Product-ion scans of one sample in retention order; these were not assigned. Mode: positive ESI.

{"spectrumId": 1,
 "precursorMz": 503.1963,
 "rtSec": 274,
 "x": [85.0294, 100.0482, 127.0373, 145.0471, 147.1153, 263.0577, 272.0622, 350.1492, 363.0613, 399.1698, 400.1644, 422.1703, 422.6704, 423.0859, 423.1746, 424.1631, 431.1965, 503.1972],
 "height": [5, 4, 8, 8, 4, 8, 9, 4, 4, 12, 4, 100, 37, 3, 20, 5, 5, 30]}

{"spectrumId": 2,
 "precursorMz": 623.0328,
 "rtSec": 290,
 "x": [133.0847, 289.9408, 290.9248, 311.9455, 331.9530, 351.9586, 353.9512, 373.9595, 393.9673, 413.9754, 415.9731, 455.9853, 457.9817, 475.9917, 477.9901, 540.0059, 541.0052, 558.0195, 602.0219, 623.0314],
 "height": [5, 7, 4, 4, 9, 5, 6, 4, 18, 10, 10, 21, 5, 20, 35, 89, 8, 32, 5, 100]}

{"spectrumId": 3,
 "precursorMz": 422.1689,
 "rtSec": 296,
 "x": [107.0846, 133.0999, 135.1149, 147.1134, 161.1300, 171.1138, 173.1404, 191.0360, 219.0150, 239.0390, 243.0186, 255.2086, 261.0253, 263.0607, 272.0687, 275.0292, 277.1329, 279.0314, 280.0388, 301.2152, 303.0406, 321.0424, 333.2078, 422.1664],
 "height": [13, 7, 9, 9, 6, 5, 5, 7, 15, 6, 7, 12, 16, 16, 12, 6, 5, 8, 7, 5, 12, 6, 5, 100]}

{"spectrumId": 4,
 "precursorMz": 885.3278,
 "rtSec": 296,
 "x": [644.0313, 827.3693, 828.3687, 829.3763, 843.3345, 844.3411, 845.3449, 849.3492, 850.3461, 851.3154, 881.3381, 882.3142, 885.3316],
 "height": [4, 100, 42, 13, 64, 30, 11, 26, 10, 4, 6, 5, 17]}

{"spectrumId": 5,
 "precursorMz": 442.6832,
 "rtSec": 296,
 "x": [121.0998, 133.0987, 200.0433, 219.0161, 243.0155, 255.2101, 261.0296, 263.0599, 272.0648, 279.0388, 301.2146, 303.0369, 363.0551, 422.1687, 422.6711, 423.0741, 423.1742, 424.1669, 431.1731],
 "height": [9, 8, 3, 6, 3, 4, 8, 5, 8, 10, 6, 6, 4, 100, 46, 4, 11, 5, 8]}

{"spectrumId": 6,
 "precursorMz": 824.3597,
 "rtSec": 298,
 "x": [163.0583, 207.0956, 265.1617, 319.2260, 325.1088, 481.2729, 487.1655, 824.3508],
 "height": [56, 11, 19, 66, 100, 17, 13, 13]}

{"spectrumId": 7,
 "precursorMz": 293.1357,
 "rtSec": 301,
 "x": [91.0527, 129.0683, 158.9744, 159.9775, 160.9718, 161.9776, 162.9703, 275.0371, 277.0370],
 "height": [4, 26, 100, 10, 61, 6, 5, 9, 4]}

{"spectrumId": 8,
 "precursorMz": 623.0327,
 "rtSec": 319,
 "x": [289.9414, 331.9522, 351.9609, 373.9599, 393.9702, 395.9704, 413.9721, 415.9730, 455.9872, 457.9857, 475.9917, 477.9902, 540.0067, 541.0118, 558.0155, 623.0327],
 "height": [4, 7, 4, 4, 10, 5, 9, 11, 16, 6, 14, 30, 93, 8, 22, 100]}

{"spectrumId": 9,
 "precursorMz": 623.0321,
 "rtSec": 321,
 "x": [289.9437, 329.9579, 331.9535, 351.9567, 393.9686, 413.9793, 415.9703, 455.9858, 457.9865, 475.9923, 477.9880, 478.9961, 496.0036, 540.0051, 541.0068, 558.0177, 623.0340],
 "height": [5, 4, 9, 8, 13, 14, 13, 18, 6, 17, 42, 5, 4, 100, 13, 30, 98]}

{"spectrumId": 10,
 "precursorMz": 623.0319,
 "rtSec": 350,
 "x": [125.9891, 269.9331, 331.9520, 351.9577, 353.9521, 393.9673, 413.9807, 415.9736, 416.9536, 455.9823, 457.9805, 475.9917, 477.9895, 478.9861, 540.0060, 541.0077, 558.0145, 623.0317],
 "height": [5, 4, 5, 6, 4, 15, 10, 11, 4, 15, 4, 19, 28, 4, 77, 6, 24, 100]}

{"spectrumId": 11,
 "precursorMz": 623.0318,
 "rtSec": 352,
 "x": [125.9908, 269.9388, 331.9534, 351.9598, 393.9674, 413.9734, 415.9725, 455.9874, 457.9834, 475.9930, 477.9882, 540.0031, 541.0163, 558.0187, 623.0320],
 "height": [6, 4, 9, 6, 17, 8, 11, 16, 5, 22, 39, 96, 10, 29, 100]}

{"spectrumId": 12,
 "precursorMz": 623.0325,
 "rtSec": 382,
 "x": [289.9391, 331.9506, 351.9571, 373.9581, 393.9713, 413.9769, 415.9686, 455.9863, 475.9959, 477.9892, 540.0076, 541.0062, 558.0150, 623.0323],
 "height": [4, 8, 6, 5, 19, 10, 14, 16, 21, 33, 82, 7, 28, 100]}

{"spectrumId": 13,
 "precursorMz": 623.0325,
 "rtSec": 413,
 "x": [125.9920, 269.9356, 289.9419, 331.9510, 349.9612, 351.9595, 393.9719, 413.9790, 415.9704, 455.9880, 475.9899, 477.9869, 478.9948, 540.0048, 541.0052, 558.0147, 623.0312],
 "height": [5, 5, 4, 9, 6, 4, 19, 10, 11, 13, 17, 28, 5, 93, 10, 28, 100]}

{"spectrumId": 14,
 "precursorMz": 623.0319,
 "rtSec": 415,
 "x": [287.9490, 289.9400, 331.9528, 351.9591, 352.9464, 353.9567, 373.9639, 391.9722, 393.9704, 395.9633, 413.9777, 415.9731, 455.9851, 457.9820, 475.9920, 477.9888, 478.9925, 540.0048, 541.0071, 558.0153, 623.0328],
 "height": [4, 8, 12, 4, 4, 6, 5, 4, 20, 4, 10, 9, 14, 6, 16, 35, 4, 96, 12, 34, 100]}

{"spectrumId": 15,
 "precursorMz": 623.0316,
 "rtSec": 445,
 "x": [289.9401, 331.9516, 353.9550, 393.9696, 395.9660, 413.9754, 415.9722, 455.9853, 457.9862, 475.9937, 477.9867, 478.9775, 540.0057, 541.0092, 558.0154, 559.0270, 623.0320],
 "height": [5, 5, 4, 15, 4, 8, 9, 15, 6, 16, 41, 4, 83, 9, 25, 4, 100]}

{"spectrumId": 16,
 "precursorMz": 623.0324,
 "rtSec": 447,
 "x": [289.9409, 290.9245, 291.9400, 331.9510, 351.9644, 373.9620, 393.9738, 395.9590, 413.9771, 415.9724, 416.9629, 455.9870, 475.9918, 477.9884, 540.0057, 541.0060, 558.0142, 559.0175, 623.0328],
 "height": [5, 5, 4, 6, 5, 5, 11, 5, 9, 13, 5, 20, 20, 28, 97, 12, 32, 4, 100]}

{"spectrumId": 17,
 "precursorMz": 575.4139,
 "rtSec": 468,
 "x": [98.0668, 404.2888, 575.4110],
 "height": [5, 7, 100]}

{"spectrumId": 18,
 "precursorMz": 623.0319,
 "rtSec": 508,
 "x": [269.9340, 289.9430, 331.9542, 333.9463, 351.9560, 373.9658, 393.9699, 395.9620, 413.9716, 415.9723, 455.9868, 457.9879, 475.9967, 477.9919, 478.9908, 540.0051, 541.0064, 558.0150, 623.0325],
 "height": [5, 4, 9, 4, 5, 5, 17, 5, 10, 7, 14, 3, 13, 25, 4, 76, 10, 26, 100]}

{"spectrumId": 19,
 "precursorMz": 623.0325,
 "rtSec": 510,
 "x": [289.9402, 290.9235, 309.9516, 331.9511, 351.9593, 391.9736, 393.9673, 395.9761, 413.9750, 415.9714, 455.9894, 457.9813, 475.9969, 477.9896, 519.9993, 540.0070, 541.0118, 558.0187, 559.0167, 602.0245, 623.0303],
 "height": [6, 5, 4, 6, 6, 5, 22, 4, 13, 16, 16, 5, 18, 28, 5, 92, 9, 32, 5, 4, 100]}

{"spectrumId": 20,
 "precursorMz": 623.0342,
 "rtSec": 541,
 "x": [123.0400, 125.9914, 132.9839, 200.9536, 251.1264, 289.9423, 331.9546, 351.9583, 353.9542, 393.9712, 395.9677, 413.9764, 415.9729, 455.9828, 456.9951, 457.9802, 475.9917, 477.9867, 540.0067, 541.0134, 558.0190, 559.0240, 623.0290],
 "height": [9, 7, 5, 4, 5, 6, 8, 11, 9, 10, 6, 11, 14, 26, 5, 5, 17, 33, 98, 18, 31, 6, 100]}

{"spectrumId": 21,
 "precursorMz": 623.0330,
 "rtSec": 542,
 "x": [206.9658, 247.9328, 268.9837, 287.9434, 289.9455, 290.9243, 311.9430, 331.9592, 349.9676, 351.9584, 371.9716, 373.9706, 391.9768, 393.9709, 395.9638, 413.9747, 415.9698, 455.9857, 456.9969, 457.9868, 476.0011, 477.9861, 494.0005, 540.0055, 541.0062, 558.0196, 559.0244, 602.0120, 623.0316],
 "height": [4, 4, 4, 6, 6, 4, 4, 13, 5, 5, 4, 5, 4, 19, 4, 14, 8, 18, 5, 7, 12, 37, 4, 85, 13, 38, 4, 4, 100]}

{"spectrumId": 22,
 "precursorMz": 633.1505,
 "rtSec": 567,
 "x": [123.0407, 191.0245, 195.0987, 226.9453, 357.0703, 631.4434, 633.1521],
 "height": [9, 5, 6, 7, 4, 6, 100]}

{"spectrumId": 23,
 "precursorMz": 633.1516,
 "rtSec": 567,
 "x": [123.0383, 226.9509, 235.1306, 295.1552, 362.8461, 633.1515],
 "height": [11, 11, 7, 5, 4, 100]}

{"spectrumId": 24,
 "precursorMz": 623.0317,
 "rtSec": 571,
 "x": [123.0376, 167.9982, 184.8852, 226.9449, 331.9482, 332.9532, 351.9549, 354.9355, 393.9682, 413.9713, 415.9728, 455.9854, 475.9900, 477.9878, 540.0049, 541.0014, 558.0179, 559.0178, 623.0333],
 "height": [4, 4, 8, 4, 8, 4, 5, 4, 7, 10, 7, 15, 12, 24, 100, 11, 34, 4, 84]}

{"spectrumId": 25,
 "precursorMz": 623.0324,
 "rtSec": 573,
 "x": [123.0389, 179.0671, 197.0751, 211.0916, 216.9208, 226.9528, 237.1060, 263.1622, 289.9424, 331.9517, 351.9555, 373.9621, 393.9670, 413.9800, 415.9708, 455.9851, 475.9949, 477.9862, 540.0068, 541.0049, 558.0135, 559.0195, 619.4764, 623.0299],
 "height": [6, 4, 4, 8, 6, 6, 4, 4, 5, 5, 7, 5, 9, 6, 8, 12, 12, 28, 89, 7, 18, 5, 4, 100]}

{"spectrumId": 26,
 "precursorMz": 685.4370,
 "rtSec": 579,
 "x": [90.9762, 123.0398, 137.0555, 181.0806, 197.0778, 216.9242, 251.1267, 253.1383, 263.1227, 369.1933, 682.3668, 683.3371, 683.4310, 685.4341],
 "height": [6, 12, 6, 6, 7, 5, 5, 5, 5, 5, 5, 6, 7, 100]}

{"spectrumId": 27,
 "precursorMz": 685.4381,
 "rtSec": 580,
 "x": [111.1157, 121.0657, 123.0440, 136.0485, 158.9637, 169.0818, 184.8889, 195.0982, 200.9542, 209.1103, 216.9230, 218.9143, 225.1085, 226.9505, 237.1045, 252.8748, 267.1231, 337.1618, 481.2398, 623.2985, 683.5889, 685.4357],
 "height": [6, 5, 5, 5, 13, 5, 5, 6, 10, 7, 13, 6, 7, 10, 8, 5, 14, 6, 5, 6, 5, 100]}

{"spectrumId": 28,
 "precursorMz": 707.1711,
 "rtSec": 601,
 "x": [104.9931, 123.0403, 197.0750, 200.9521, 216.9199, 226.9494, 234.9066, 237.1085, 253.1368, 279.1269, 301.0723, 310.9262, 320.8613, 323.1529, 333.1840, 336.9296, 388.8443, 437.1977, 607.3914, 707.1675],
 "height": [5, 6, 11, 10, 6, 14, 5, 6, 6, 7, 5, 6, 6, 6, 6, 5, 5, 6, 5, 100]}

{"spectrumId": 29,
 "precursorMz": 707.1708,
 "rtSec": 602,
 "x": [123.0393, 124.0452, 132.9863, 137.0568, 158.9622, 193.0823, 195.1007, 200.9504, 206.8883, 207.0593, 209.0805, 211.0901, 216.9177, 226.9494, 237.1095, 251.0854, 251.1275, 267.1219, 276.1402, 279.1148, 366.1606, 369.1492, 409.2255, 433.1516, 704.4357, 707.1697],
 "height": [8, 3, 5, 4, 4, 3, 4, 12, 6, 4, 6, 4, 5, 12, 3, 3, 5, 3, 3, 5, 4, 4, 3, 3, 3, 100]}

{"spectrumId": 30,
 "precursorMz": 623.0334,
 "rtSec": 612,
 "x": [90.9754, 123.0395, 177.0879, 197.0724, 200.9477, 205.0385, 209.0748, 216.9174, 217.0779, 218.9173, 226.9483, 236.1368, 237.1096, 238.1119, 267.1195, 271.1120, 290.9160, 291.1593, 295.1103, 307.1425, 311.2968, 351.9590, 377.2820, 393.9687, 413.9793, 415.9724, 448.3431, 455.9809, 457.9879, 475.9951, 477.9869, 478.9698, 540.0052, 541.0128, 558.0172, 623.0308],
 "height": [15, 24, 8, 7, 8, 7, 6, 13, 8, 14, 14, 8, 10, 9, 10, 8, 8, 7, 7, 6, 7, 9, 7, 17, 18, 7, 6, 16, 8, 10, 23, 6, 94, 12, 41, 100]}

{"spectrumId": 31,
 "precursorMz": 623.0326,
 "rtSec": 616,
 "x": [64.9772, 90.9717, 123.0402, 151.0343, 158.9628, 165.0511, 193.0846, 209.0778, 216.9176, 221.1190, 223.0908, 226.9501, 237.1066, 250.1261, 251.1274, 265.1039, 295.1435, 309.1259, 321.1344, 332.9475, 349.1973, 351.1467, 351.1788, 385.1794, 413.9724, 415.9678, 455.9845, 456.9843, 475.9952, 477.9828, 540.0039, 541.0085, 558.0134, 621.3367, 621.4604, 623.0313],
 "height": [6, 6, 23, 9, 7, 7, 7, 6, 10, 7, 6, 29, 6, 8, 8, 7, 6, 7, 8, 11, 7, 7, 6, 10, 6, 10, 21, 6, 16, 36, 82, 11, 17, 10, 8, 100]}

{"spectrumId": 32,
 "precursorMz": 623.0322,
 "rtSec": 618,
 "x": [90.9767, 97.0676, 123.0383, 137.0556, 158.9601, 163.1036, 193.0797, 197.0793, 209.0757, 216.9224, 223.0878, 226.9496, 235.0928, 251.1247, 269.9361, 279.1588, 282.1466, 293.1064, 293.1321, 323.1472, 331.9522, 335.1794, 351.9569, 352.8008, 393.9717, 413.9745, 415.9727, 475.9923, 477.9874, 505.2675, 540.0065, 558.0196, 619.4370, 621.4310, 621.5080, 623.0301],
 "height": [14, 7, 26, 8, 17, 8, 8, 8, 8, 17, 18, 39, 12, 9, 8, 15, 8, 7, 10, 13, 10, 12, 13, 7, 11, 10, 9, 12, 30, 9, 68, 25, 8, 8, 7, 100]}

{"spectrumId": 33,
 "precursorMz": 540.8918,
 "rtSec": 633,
 "x": [103.0113, 121.0588, 123.0389, 132.9859, 137.0549, 158.9666, 163.0715, 181.0808, 195.0947, 197.0751, 200.9498, 209.0762, 211.0932, 216.9208, 218.9131, 223.0915, 226.9519, 233.1113, 235.1293, 237.1083, 253.1059, 265.0972, 267.1202, 279.1208, 279.1529, 283.1102, 295.1561, 299.3062, 305.1637, 336.9264, 351.1760, 353.1601, 354.1629, 538.2720, 538.3815, 539.2856],
 "height": [6, 10, 28, 7, 6, 7, 6, 11, 13, 9, 100, 8, 8, 11, 6, 9, 12, 7, 12, 23, 6, 7, 11, 7, 8, 6, 7, 7, 7, 16, 10, 9, 6, 9, 8, 17]}

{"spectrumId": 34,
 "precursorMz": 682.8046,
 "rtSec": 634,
 "x": [123.0382, 137.0551, 158.9612, 197.0808, 226.9481, 237.1066, 251.1222, 253.1012, 279.1156, 293.2021, 295.1394, 297.1239, 323.1422, 334.1702, 344.8609, 349.1653, 352.8914, 356.9153, 371.1635, 381.1950, 382.1922, 679.3331, 680.3196, 680.5408],
 "height": [39, 24, 25, 32, 100, 62, 42, 32, 29, 24, 29, 33, 33, 26, 25, 24, 62, 25, 33, 27, 28, 29, 44, 24]}

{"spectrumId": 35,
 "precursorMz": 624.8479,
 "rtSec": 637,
 "x": [123.0409, 158.9623, 181.0793, 197.0762, 216.9220, 226.9505, 237.1055, 413.9801, 540.0022, 558.0153, 622.0295, 623.0336],
 "height": [7, 4, 3, 3, 7, 16, 4, 3, 12, 5, 100, 16]}

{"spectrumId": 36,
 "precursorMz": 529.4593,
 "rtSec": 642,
 "x": [90.9744, 123.0392, 132.9838, 137.0520, 158.9621, 179.0677, 181.0791, 193.0846, 197.0743, 200.9514, 237.1099, 265.1049, 268.1250, 279.1210, 295.1145, 357.1547, 526.2938, 527.4454, 529.4558],
 "height": [28, 9, 6, 5, 24, 8, 6, 6, 8, 5, 10, 6, 8, 6, 5, 7, 9, 9, 100]}

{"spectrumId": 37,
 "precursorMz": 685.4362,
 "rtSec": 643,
 "x": [80.9453, 90.9715, 123.0402, 137.0559, 158.9630, 179.0630, 181.0843, 194.0858, 195.1001, 197.0766, 200.9554, 209.0754, 216.9207, 218.9170, 223.1033, 226.9506, 237.1072, 251.1228, 269.0948, 283.1079, 309.1664, 316.9679, 323.1428, 327.1297, 340.1473, 352.8946, 379.1466, 383.1730, 683.3275, 683.5561, 683.6368, 685.4320],
 "height": [9, 6, 9, 9, 17, 7, 9, 6, 8, 10, 9, 11, 32, 20, 6, 54, 12, 7, 6, 6, 8, 6, 7, 6, 8, 13, 6, 11, 12, 6, 15, 100]}

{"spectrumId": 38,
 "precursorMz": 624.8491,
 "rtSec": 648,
 "x": [90.9746, 123.0387, 158.9610, 197.0800, 216.9211, 226.9500, 323.1482, 455.9896, 477.9980, 540.0105, 622.0272, 623.0301],
 "height": [4, 4, 4, 4, 8, 10, 3, 4, 5, 12, 100, 23]}

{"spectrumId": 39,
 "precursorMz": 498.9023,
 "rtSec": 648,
 "x": [90.9749, 111.0053, 121.0584, 123.0396, 137.0537, 149.0472, 158.9619, 162.9952, 165.0463, 177.0856, 179.0648, 181.0826, 193.0819, 195.1000, 197.0767, 206.8896, 210.0874, 211.0882, 216.9300, 226.9501, 227.9529, 237.1061, 251.1201, 253.1031, 265.1060, 267.1193, 269.1346, 271.0998, 293.1323, 294.9375, 295.1492, 309.1610, 311.1436, 367.1729, 496.2664, 497.2369],
 "height": [16, 4, 7, 19, 10, 4, 57, 4, 6, 6, 6, 8, 14, 14, 8, 4, 5, 4, 4, 100, 5, 11, 6, 6, 6, 8, 5, 4, 5, 8, 7, 6, 5, 6, 6, 17]}

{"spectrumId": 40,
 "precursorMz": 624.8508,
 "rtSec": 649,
 "x": [123.0406, 158.9624, 200.9498, 216.9204, 226.9491, 413.9720, 477.9842, 540.0095, 558.0204, 622.0283, 623.0320],
 "height": [4, 8, 6, 10, 10, 3, 5, 10, 4, 100, 29]}

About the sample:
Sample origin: Homo sapiens
MS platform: maXis
Material: feces
Clinical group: ulcerative colitis
Project: IBD 200 Human Fecal and Serum Samples 020520
Repository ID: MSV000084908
